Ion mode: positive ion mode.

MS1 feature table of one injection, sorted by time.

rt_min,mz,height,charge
13.57,707.294,4.5e1,-
13.57,795.932,4.2e1,-
13.57,662.444,4.2e1,-
13.57,742.479,3.6e1,-
13.58,731.380,9.6e1,-
13.58,749.341,6.8e1,-
13.58,817.433,5.6e1,-
13.58,897.425,5.5e1,-
13.58,487.312,4.4e1,-
13.58,281.173,3.6e1,-
13.59,693.422,1.4e2,1
13.59,710.445,9.6e1,-
13.59,542.392,7.2e1,-
13.59,867.467,4.8e1,-
13.59,443.226,4.4e1,-
13.59,618.425,4.1e1,-
13.59,751.329,4.1e1,-
13.59,723.328,4.0e1,-
13.59,425.204,4.0e1,-
13.59,753.511,3.8e1,-
13.60,870.558,1.1e2,-
13.60,674.457,3.6e1,-
13.61,599.418,1.1e2,-
13.61,939.579,7.2e1,-
13.61,660.445,6.1e1,-
13.61,690.286,5.1e1,-
13.61,606.259,4.4e1,-
13.61,879.469,4.4e1,-
13.61,712.450,4.1e1,-
13.61,595.251,4.0e1,-
13.61,895.266,3.9e1,-
13.61,281.064,9.4e1,-
13.61,597.403,7.8e1,1
13.61,738.490,6.5e1,-
13.61,631.402,6.2e1,-
13.61,515.276,6.2e1,-
13.61,845.514,5.5e1,-
13.61,732.388,4.9e1,-
13.62,608.261,1.2e2,-
13.62,628.436,1.2e2,-
